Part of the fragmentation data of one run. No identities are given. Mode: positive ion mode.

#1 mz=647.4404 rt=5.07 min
- 89.0593 (6);
- 133.0851 (7);
- 171.1377 (100);
- 172.1410 (8);
- 177.1111 (3);
- 303.2188 (2);
- 629.4108 (22);
- 630.4166 (7);
- 647.4418 (33)

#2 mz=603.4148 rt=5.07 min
- 89.0595 (5);
- 133.0846 (6);
- 171.1378 (100);
- 172.1420 (10);
- 177.1133 (3);
- 585.3841 (17);
- 586.3876 (7);
- 603.4142 (17)

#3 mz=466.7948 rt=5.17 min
- 89.0595 (19);
- 133.0871 (10);
- 167.0641 (4);
- 171.1388 (100);
- 172.1441 (13);
- 175.0930 (7);
- 187.1446 (5);
- 210.1136 (6);
- 215.1779 (5);
- 227.1387 (6);
- 229.1426 (6);
- 243.1496 (7);
- 246.9704 (4);
- 259.1856 (5);
- 263.1562 (5);
- 263.9904 (4);
- 273.1738 (9);
- 278.7181 (5);
- 287.1643 (6);
- 289.1669 (6);
- 293.0788 (4);
- 295.1747 (4);
- 295.6812 (5);
- 347.1862 (7);
- 355.1260 (5);
- 365.1572 (5);
- 369.2809 (4);
- 387.2362 (7);
- 395.7315 (5);
- 407.1996 (8);
- 419.1399 (5);
- 432.1723 (8);
- 436.1629 (5);
- 437.8481 (6);
- 455.8351 (6);
- 464.2097 (6)

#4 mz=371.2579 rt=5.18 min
- 91.0564 (7);
- 111.0596 (7);
- 119.0910 (6);
- 133.1033 (8);
- 142.9481 (7);
- 143.0843 (21);
- 145.1022 (34);
- 147.1181 (32);
- 156.0943 (11);
- 159.1169 (16);
- 160.1252 (10);
- 161.1301 (27);
- 175.1096 (6);
- 182.1102 (7);
- 194.1076 (7);
- 197.1336 (14);
- 199.1443 (12);
- 211.1489 (13);
- 213.1602 (9);
- 228.1577 (7);
- 229.1565 (8);
- 240.0597 (7);
- 243.1740 (9);
- 251.1636 (8);
- 293.2124 (8);
- 307.2603 (8);
- 309.2211 (9);
- 309.2574 (24);
- 325.2540 (61);
- 326.2691 (10);
- 335.2391 (16);
- 338.2496 (7);
- 353.2485 (29);
- 355.2649 (12);
- 368.0034 (7);
- 371.2619 (100)

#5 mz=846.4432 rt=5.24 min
- 119.0856 (42);
- 120.0885 (4);
- 129.0550 (3);
- 135.0802 (17);
- 136.0834 (2);
- 147.0656 (3);
- 281.1390 (12);
- 282.1409 (3);
- 415.2116 (100);
- 416.2145 (26);
- 417.2186 (5);
- 432.2379 (34);
- 433.2446 (10);
- 437.1935 (27);
- 438.1937 (2)

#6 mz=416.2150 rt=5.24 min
- 119.0853 (100);
- 120.0885 (11);
- 135.0799 (15);
- 136.0836 (2);
- 281.1385 (3);
- 416.2142 (2)

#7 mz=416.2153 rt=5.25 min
- 119.0852 (100);
- 120.0887 (10);
- 129.0524 (2);
- 135.0799 (15);
- 416.2170 (3)

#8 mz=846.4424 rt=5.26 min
- 119.0850 (42);
- 120.0890 (3);
- 129.0537 (3);
- 135.0801 (18);
- 136.0843 (3);
- 281.1381 (13);
- 282.1445 (2);
- 415.2118 (100);
- 416.2140 (30);
- 417.2207 (4);
- 432.2372 (34);
- 433.2396 (9);
- 437.1936 (31);
- 438.1968 (4)

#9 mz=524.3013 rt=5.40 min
- 87.0423 (7);
- 118.0793 (7);
- 145.0991 (16);
- 147.1173 (28);
- 148.1219 (11);
- 156.0965 (9);
- 185.1281 (7);
- 185.9587 (8);
- 197.1321 (14);
- 213.1618 (16);
- 218.0762 (14);
- 218.0984 (9);
- 232.1089 (8);
- 241.1514 (8);
- 243.1406 (17);
- 255.2117 (12);
- 257.1941 (10);
- 260.1380 (8);
- 269.2276 (13);
- 278.6917 (8);
- 282.1321 (7);
- 307.2384 (7);
- 309.2527 (12);
- 325.2516 (24);
- 329.1563 (8);
- 351.1301 (8);
- 371.2606 (57);
- 373.2840 (10);
- 380.9104 (10);
- 384.1619 (9);
- 400.7218 (8);
- 490.3090 (9);
- 498.5044 (8);
- 510.3015 (7);
- 522.3471 (7);
- 524.2987 (100)

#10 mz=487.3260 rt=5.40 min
- 79.0572 (10);
- 113.0603 (10);
- 121.1027 (16);
- 123.1063 (8);
- 133.0901 (11);
- 148.0028 (9);
- 171.1138 (10);
- 173.0894 (8);
- 179.1184 (10);
- 185.1486 (8);
- 190.0024 (8);
- 191.1766 (15);
- 210.1273 (13);
- 219.1732 (8);
- 229.0453 (8);
- 240.9941 (10);
- 247.2325 (10);
- 297.1906 (9);
- 308.2027 (8);
- 388.2424 (8);
- 399.1443 (8);
- 403.1297 (9);
- 406.1431 (10);
- 413.2529 (11);
- 419.1399 (11);
- 419.1742 (16);
- 421.1472 (27);
- 426.1414 (13);
- 437.1680 (8);
- 437.1949 (12);
- 440.1712 (10);
- 444.1435 (9);
- 446.1597 (10);
- 458.2395 (9);
- 485.3021 (25);
- 487.3187 (100)

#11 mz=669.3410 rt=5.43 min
- 121.0998 (6);
- 125.0944 (6);
- 131.0882 (5);
- 133.0822 (11);
- 146.0970 (7);
- 165.0810 (7);
- 168.1082 (5);
- 177.1181 (16);
- 185.1208 (7);
- 219.1222 (5);
- 241.1805 (7);
- 247.1362 (6);
- 272.1727 (5);
- 298.0944 (5);
- 303.2289 (5);
- 333.2390 (8);
- 337.2281 (5);
- 340.2877 (5);
- 341.2618 (7);
- 343.1374 (6);
- 356.1869 (6);
- 357.1462 (100);
- 358.1537 (30);
- 359.1420 (10);
- 375.1518 (5);
- 384.2271 (8);
- 452.2490 (5);
- 487.2917 (5);
- 502.2969 (5);
- 506.5902 (6);
- 548.3085 (6);
- 575.3704 (7);
- 609.0151 (7);
- 665.3905 (5);
- 666.0315 (8);
- 667.3289 (11)

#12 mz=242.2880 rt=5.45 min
- 109.1038 (69);
- 143.0721 (100);
- 163.1530 (56);
- 181.1399 (62)

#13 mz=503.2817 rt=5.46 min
- 80.0551 (3);
- 133.0592 (3);
- 133.1027 (3);
- 172.1374 (5);
- 173.0937 (3);
- 180.1053 (3);
- 199.1307 (3);
- 221.1427 (3);
- 235.1305 (3);
- 247.1697 (3);
- 248.1764 (5);
- 269.2119 (3);
- 282.2292 (3);
- 286.1961 (4);
- 307.1837 (4);
- 325.2080 (5);
- 335.2227 (3);
- 344.9981 (3);
- 367.2093 (4);
- 380.2215 (3);
- 402.6954 (3);
- 419.1857 (4);
- 423.9079 (3);
- 440.1503 (3);
- 456.1716 (5);
- 457.2758 (3);
- 458.1375 (3);
- 458.1720 (6);
- 459.1664 (3);
- 460.1603 (4);
- 461.8751 (3);
- 464.2465 (3);
- 465.1548 (4);
- 485.1617 (3);
- 501.3129 (7);
- 503.2841 (100)

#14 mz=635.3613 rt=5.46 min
- 89.0611 (11);
- 99.0797 (8);
- 102.0657 (6);
- 105.0708 (5);
- 113.0978 (5);
- 117.0890 (9);
- 129.0737 (9);
- 130.0805 (5);
- 133.0850 (9);
- 143.0850 (7);
- 155.0919 (7);
- 162.1409 (6);
- 167.1126 (6);
- 171.1176 (6);
- 171.1416 (6);
- 174.1351 (4);
- 197.1192 (6);
- 209.1531 (5);
- 210.1109 (6);
- 226.0895 (6);
- 227.1208 (5);
- 257.1813 (8);
- 313.1779 (5);
- 327.1988 (8);
- 345.2101 (7);
- 368.2246 (5);
- 480.7687 (5);
- 486.8344 (6);
- 497.2895 (5);
- 519.1868 (6);
- 579.2790 (6);
- 599.1833 (5);
- 632.3995 (10);
- 633.3749 (11);
- 633.4220 (6);
- 635.3641 (100)

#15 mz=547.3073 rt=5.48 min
- 89.0591 (6);
- 133.0837 (2);
- 151.1100 (2);
- 155.0175 (2);
- 157.0663 (2);
- 157.0967 (2);
- 159.1004 (3);
- 161.0774 (2);
- 171.1411 (7);
- 185.0927 (2);
- 229.1932 (3);
- 231.1772 (3);
- 260.1126 (2);
- 261.1426 (2);
- 304.1671 (2);
- 335.2212 (2);
- 349.2771 (2);
- 351.2101 (2);
- 352.2202 (3);
- 367.3311 (2);
- 369.2345 (2);
- 397.2578 (3);
- 440.9489 (2);
- 465.2433 (2);
- 472.2060 (2);
- 473.2407 (2);
- 495.2990 (2);
- 497.0225 (3);
- 501.8052 (3);
- 502.3533 (2);
- 511.2972 (3);
- 529.3064 (2);
- 544.3394 (3);
- 545.3298 (6);
- 545.7808 (3);
- 547.3098 (100)

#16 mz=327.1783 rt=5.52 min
- 85.1017 (8);
- 101.0398 (7);
- 107.0883 (8);
- 123.1190 (7);
- 134.1014 (10);
- 159.0141 (6);
- 161.0838 (8);
- 170.1007 (6);
- 185.0284 (8);
- 198.8340 (8);
- 205.0920 (8);
- 206.1644 (6);
- 213.0607 (12);
- 265.1449 (6);
- 280.2371 (9);
- 283.1497 (8);
- 292.2310 (8);
- 292.7537 (8);
- 303.1721 (8);
- 303.2841 (10);
- 309.2105 (10);
- 325.1581 (9);
- 325.1988 (7);
- 327.1770 (100)

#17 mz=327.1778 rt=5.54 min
- 77.0037 (5);
- 91.0526 (6);
- 111.0261 (5);
- 117.0664 (5);
- 124.1199 (7);
- 131.0835 (6);
- 149.1355 (10);
- 161.1312 (7);
- 171.0092 (17);
- 174.9852 (8);
- 175.1298 (4);
- 187.0309 (4);
- 199.0355 (6);
- 223.2063 (6);
- 227.1969 (4);
- 231.0707 (5);
- 259.2456 (6);
- 286.1532 (6);
- 286.9577 (6);
- 317.1737 (5);
- 325.1562 (5);
- 325.1869 (5);
- 327.1773 (100)

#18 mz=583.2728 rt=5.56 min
- 87.0453 (10);
- 89.0582 (8);
- 102.0640 (3);
- 107.0852 (4);
- 111.0816 (5);
- 117.0690 (5);
- 119.0886 (6);
- 121.0983 (4);
- 123.1115 (4);
- 171.1368 (6);
- 187.1501 (4);
- 199.1304 (5);
- 201.1628 (6);
- 227.1981 (4);
- 234.1527 (4);
- 261.1815 (5);
- 341.2127 (6);
- 343.1965 (6);
- 397.7364 (3);
- 401.2291 (4);
- 402.2225 (4);
- 404.2234 (3);
- 441.2506 (4);
- 461.2616 (5);
- 463.2306 (18);
- 464.2394 (4);
- 465.8211 (4);
- 503.2761 (6);
- 512.4979 (5);
- 521.2574 (13);
- 523.2444 (11);
- 524.2540 (11);
- 576.8566 (4);
- 580.2742 (3);
- 581.2932 (95);
- 583.2757 (100)

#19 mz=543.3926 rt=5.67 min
- 89.0596 (4);
- 133.0854 (4);
- 177.1130 (2);
- 199.1691 (100);
- 200.1726 (10);
- 525.3625 (20);
- 526.3646 (5);
- 543.3926 (10)

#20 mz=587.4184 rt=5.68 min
- 89.0591 (3);
- 133.0848 (6);
- 199.1690 (100);
- 200.1731 (12);
- 569.3904 (16);
- 570.3939 (6);
- 587.4199 (14)

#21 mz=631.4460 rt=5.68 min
- 89.0598 (6);
- 133.0858 (6);
- 199.1693 (100);
- 200.1727 (10);
- 613.4169 (12);
- 614.4221 (5);
- 631.4448 (16)

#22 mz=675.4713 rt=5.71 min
- 89.0591 (6);
- 133.0857 (9);
- 177.1116 (4);
- 199.1693 (100);
- 200.1731 (14);
- 507.2778 (3);
- 657.4393 (10);
- 658.4453 (4);
- 675.4712 (23)

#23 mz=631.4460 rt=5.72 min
- 89.0592 (4);
- 133.0856 (4);
- 177.1115 (2);
- 199.1693 (100);
- 200.1727 (12);
- 613.4138 (9);
- 614.4235 (4);
- 631.4459 (18)

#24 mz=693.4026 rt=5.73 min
- 89.0611 (2);
- 103.0393 (1);
- 116.0609 (1);
- 147.0638 (1);
- 149.1301 (2);
- 156.0851 (1);
- 199.1714 (7);
- 201.1333 (1);
- 231.0793 (2);
- 275.1117 (1);
- 287.1807 (1);
- 293.1873 (2);
- 341.2207 (1);
- 350.1798 (1);
- 353.2780 (2);
- 363.1464 (1);
- 363.1864 (3);
- 371.1616 (8);
- 372.1660 (3);
- 419.2245 (2);
- 437.2381 (1);
- 451.1352 (1);
- 476.1828 (2);
- 521.3599 (1);
- 522.2625 (2);
- 531.2526 (2);
- 585.2596 (1);
- 600.4633 (1);
- 635.3924 (3);
- 642.6260 (1);
- 689.4864 (2);
- 689.8840 (1);
- 690.4739 (2);
- 691.3423 (3);
- 691.4691 (5);
- 693.4027 (100)

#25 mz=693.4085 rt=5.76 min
- 89.0583 (10);
- 133.0872 (14);
- 144.0783 (6);
- 155.1012 (6);
- 199.1671 (12);
- 206.0014 (6);
- 268.2682 (5);
- 271.1682 (6);
- 302.1959 (5);
- 324.2122 (5);
- 348.1754 (7);
- 349.1856 (11);
- 350.1906 (10);
- 351.1744 (4);
- 363.1962 (9);
- 365.1900 (5);
- 369.1462 (5);
- 371.1664 (46);
- 372.1649 (7);
- 381.1969 (7);
- 397.2509 (5);
- 432.3708 (5);
- 441.2146 (5);
- 512.2101 (5);
- 561.5354 (4);
- 573.4995 (6);
- 600.7903 (6);
- 657.4523 (5);
- 689.4485 (6);
- 689.9000 (7);
- 690.4471 (15);
- 690.6397 (6);
- 690.8594 (5);
- 691.4508 (8);
- 691.8170 (5);
- 693.4019 (100)

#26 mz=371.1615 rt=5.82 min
- 81.0689 (5);
- 99.0789 (5);
- 102.0651 (10);
- 123.0816 (6);
- 169.0325 (4);
- 185.0193 (7);
- 189.1657 (4);
- 304.1432 (5);
- 309.1428 (9);
- 337.1557 (7);
- 337.9966 (5);
- 347.1765 (3);
- 354.2983 (3);
- 355.1770 (5);
- 362.9783 (8);
- 369.2336 (4);
- 371.1615 (100)

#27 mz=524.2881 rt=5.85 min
- 121.1028 (16);
- 135.1181 (61);
- 137.0569 (18);
- 147.1184 (13);
- 151.1469 (14);
- 159.1203 (13);
- 161.1299 (25);
- 171.1367 (14);
- 173.1310 (38);
- 199.1624 (17);
- 201.0657 (17);
- 203.1820 (26);
- 263.1980 (23);
- 285.1844 (17);
- 343.2165 (19);
- 344.2313 (14);
- 345.2055 (54);
- 346.2065 (21);
- 384.2419 (20);
- 403.2056 (15);
- 403.2408 (54);
- 404.2419 (16);
- 405.2240 (95);
- 406.2228 (31);
- 445.2445 (14);
- 457.3296 (19);
- 463.2219 (14);
- 463.2667 (85);
- 464.2716 (31);
- 465.2485 (100);
- 466.2491 (22);
- 467.2982 (14);
- 481.1740 (16);
- 504.2954 (17);
- 507.8382 (15);
- 521.2639 (54)

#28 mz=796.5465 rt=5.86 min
- 89.0596 (13);
- 149.1320 (6);
- 175.1497 (7);
- 199.1440 (5);
- 215.1192 (5);
- 216.0285 (5);
- 227.2040 (6);
- 275.1707 (6);
- 284.1819 (7);
- 311.1984 (5);
- 317.2499 (5);
- 419.1759 (6);
- 426.1831 (5);
- 446.7477 (5);
- 487.3261 (5);
- 521.0586 (6);
- 597.3094 (5);
- 606.3651 (5);
- 624.7374 (5);
- 627.3311 (5);
- 630.7828 (5);
- 631.7862 (7);
- 653.7770 (6);
- 666.3652 (5);
- 700.4871 (6);
- 735.3365 (6);
- 755.0022 (6);
- 771.3604 (7);
- 792.1021 (5);
- 793.3611 (7);
- 793.4233 (6);
- 793.5085 (17);
- 794.4955 (13);
- 794.5876 (6);
- 794.9551 (10);
- 796.5485 (100)

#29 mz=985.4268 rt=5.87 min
- 121.1064 (9);
- 136.1215 (7);
- 141.0682 (8);
- 169.1031 (10);
- 175.1039 (10);
- 185.1280 (7);
- 203.0881 (7);
- 227.1785 (10);
- 291.1748 (7);
- 371.1674 (17);
- 423.2506 (16);
- 424.2382 (13);
- 474.8059 (9);
- 533.3146 (11);
- 539.2682 (9);
- 542.0569 (7);
- 551.2872 (8);
- 636.2595 (11);
- 686.3253 (16);
- 687.3724 (7);
- 701.3318 (10);
- 731.3577 (7);
- 750.4321 (13);
- 756.4102 (7);
- 853.4660 (9);
- 865.3593 (12);
- 865.4310 (13);
- 867.4410 (8);
- 925.4005 (15);
- 926.4440 (8);
- 950.8457 (9);
- 981.5230 (10);
- 982.6201 (9);
- 983.3261 (8);
- 983.4499 (41);
- 985.4352 (100)

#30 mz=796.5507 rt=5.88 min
- 89.0601 (8);
- 133.0808 (4);
- 146.0912 (6);
- 171.1376 (6);
- 183.8784 (4);
- 198.1220 (3);
- 215.1306 (9);
- 216.0957 (4);
- 227.1992 (4);
- 241.1719 (3);
- 313.2275 (6);
- 323.1088 (4);
- 338.8885 (4);
- 355.2644 (5);
- 357.2892 (4);
- 371.1803 (6);
- 371.2383 (4);
- 372.1618 (5);
- 403.0789 (4);
- 475.2957 (5);
- 542.1591 (4);
- 555.2917 (4);
- 639.3923 (4);
- 651.0776 (4);
- 675.4739 (4);
- 725.4098 (4);
- 726.7802 (5);
- 729.9257 (4);
- 736.4938 (5);
- 766.9003 (4);
- 792.5892 (7);
- 792.7285 (4);
- 792.9112 (4);
- 793.3796 (5);
- 793.4790 (9);
- 796.5475 (100)

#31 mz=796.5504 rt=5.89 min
- 168.1036 (3);
- 171.1354 (10);
- 215.1361 (5);
- 217.1112 (3);
- 267.2084 (5);
- 277.1754 (5);
- 285.0148 (3);
- 347.2367 (4);
- 367.0877 (4);
- 407.7170 (3);
- 409.3284 (3);
- 437.2832 (4);
- 443.2822 (3);
- 449.1511 (3);
- 486.2841 (3);
- 513.3041 (3);
- 536.9924 (3);
- 566.0945 (5);
- 571.0467 (3);
- 617.3389 (3);
- 635.2435 (3);
- 675.6641 (3);
- 682.4086 (5);
- 690.4667 (3);
- 693.4578 (3);
- 707.4561 (3);
- 736.3915 (4);
- 776.4556 (3);
- 780.0275 (3);
- 792.4584 (9);
- 792.5662 (14);
- 792.7946 (5);
- 793.4225 (6);
- 793.4797 (5);
- 793.5717 (15);
- 796.5491 (100)

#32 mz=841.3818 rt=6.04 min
- 129.1030 (4);
- 155.0886 (11);
- 159.1178 (9);
- 160.0616 (4);
- 181.1005 (7);
- 183.1109 (5);
- 190.1306 (4);
- 197.1283 (8);
- 209.0601 (4);
- 228.1396 (4);
- 279.2108 (14);
- 297.2361 (6);
- 377.3039 (5);
- 385.1746 (5);
- 399.2557 (5);
- 421.2658 (5);
- 539.3118 (4);
- 601.2932 (6);
- 659.3304 (4);
- 661.3236 (6);
- 677.5964 (4);
- 687.5485 (6);
- 721.3370 (11);
- 722.3484 (4);
- 775.3351 (5);
- 779.3803 (9);
- 781.3666 (18);
- 782.3422 (12);
- 783.3610 (8);
- 813.4742 (4);
- 837.4491 (7);
- 838.4566 (5);
- 839.3168 (4);
- 839.4069 (32);
- 839.4996 (13);
- 841.3802 (100)

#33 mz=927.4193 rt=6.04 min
- 113.1035 (8);
- 133.0877 (15);
- 161.1225 (8);
- 168.0744 (9);
- 187.1495 (9);
- 193.0872 (10);
- 277.1168 (8);
- 361.1536 (9);
- 364.2701 (9);
- 365.2509 (12);
- 443.0399 (8);
- 497.1606 (8);
- 505.3080 (9);
- 565.3055 (8);
- 567.3038 (15);
- 627.3250 (10);
- 629.3675 (8);
- 687.3282 (18);
- 687.4464 (9);
- 705.8167 (8);
- 747.3661 (15);
- 748.3894 (9);
- 769.1432 (8);
- 785.0089 (8);
- 807.4183 (10);
- 807.5482 (9);
- 825.5466 (8);
- 826.5513 (22);
- 865.4277 (10);
- 867.3893 (27);
- 923.6171 (9);
- 924.4718 (25);
- 924.5438 (17);
- 925.4464 (54);
- 925.5171 (18);
- 927.4285 (100)

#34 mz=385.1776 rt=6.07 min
- 83.0479 (6);
- 92.0568 (5);
- 161.1319 (7);
- 163.0554 (7);
- 170.9995 (10);
- 191.1828 (9);
- 220.0625 (8);
- 224.2106 (8);
- 235.1372 (5);
- 273.1658 (14);
- 323.1377 (5);
- 323.2205 (5);
- 343.1974 (5);
- 344.2172 (7);
- 360.2255 (7);
- 362.8235 (8);
- 383.3471 (8);
- 385.1786 (100)

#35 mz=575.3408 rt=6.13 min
- 80.0566 (4);
- 87.0423 (5);
- 89.0585 (7);
- 102.0655 (4);
- 117.0920 (4);
- 124.0803 (4);
- 133.0833 (15);
- 149.0239 (5);
- 165.0910 (6);
- 175.0967 (4);
- 175.1493 (5);
- 177.1151 (14);
- 188.1047 (5);
- 193.0513 (5);
- 221.1420 (5);
- 225.1319 (4);
- 243.1530 (4);
- 246.1471 (4);
- 256.8035 (4);
- 257.8173 (6);
- 279.2435 (4);
- 298.1684 (6);
- 305.1948 (4);
- 320.1897 (5);
- 357.2114 (4);
- 377.2478 (6);
- 393.2145 (6);
- 452.2214 (4);
- 481.3071 (4);
- 546.6983 (4);
- 568.0869 (4);
- 572.3853 (4);
- 573.3421 (7);
- 573.6573 (4);
- 573.8322 (9);
- 575.3413 (100)

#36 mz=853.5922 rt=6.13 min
- 89.0652 (3);
- 110.0646 (3);
- 173.1394 (3);
- 189.0882 (3);
- 214.1189 (3);
- 222.1329 (3);
- 224.1665 (3);
- 234.1796 (3);
- 279.1244 (4);
- 310.2026 (3);
- 320.1806 (3);
- 349.1885 (3);
- 385.2034 (3);
- 386.1930 (5);
- 390.2477 (3);
- 433.2371 (5);
- 452.2292 (5);
- 473.7415 (3);
- 578.1242 (3);
- 587.9946 (3);
- 589.3774 (3);
- 634.9880 (3);
- 671.2897 (3);
- 725.0811 (3);
- 727.4438 (3);
- 735.4252 (3);
- 784.1559 (3);
- 794.3942 (3);
- 839.3814 (3);
- 846.4448 (3);
- 849.6196 (4);
- 849.6890 (4);
- 850.5485 (8);
- 850.6404 (6);
- 851.4541 (4);
- 853.5873 (100)

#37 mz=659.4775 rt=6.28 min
- 89.0596 (6);
- 133.0856 (6);
- 177.1118 (3);
- 227.2004 (100);
- 228.2039 (15);
- 463.2530 (2);
- 641.4470 (12);
- 642.4498 (4);
- 659.4769 (21)

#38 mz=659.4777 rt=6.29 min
- 89.0594 (5);
- 133.0857 (7);
- 177.1127 (4);
- 227.2006 (100);
- 228.2038 (14);
- 641.4473 (16);
- 642.4501 (6);
- 659.4782 (28)

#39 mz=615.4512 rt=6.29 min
- 89.0592 (5);
- 133.0855 (6);
- 177.1116 (2);
- 227.2005 (100);
- 228.2040 (16);
- 597.4205 (14);
- 598.4242 (5);
- 615.4502 (15)

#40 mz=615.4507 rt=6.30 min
- 89.0597 (4);
- 133.0855 (6);
- 177.1123 (3);
- 227.2005 (100);
- 228.2036 (15);
- 597.4208 (20);
- 598.4249 (6);
- 615.4508 (22)

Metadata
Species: Homo sapiens
Mass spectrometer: maXis impact HD
Sample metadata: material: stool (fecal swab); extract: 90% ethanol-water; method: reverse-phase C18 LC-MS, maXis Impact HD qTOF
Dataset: American Gut Phase 1 - Metabolomics
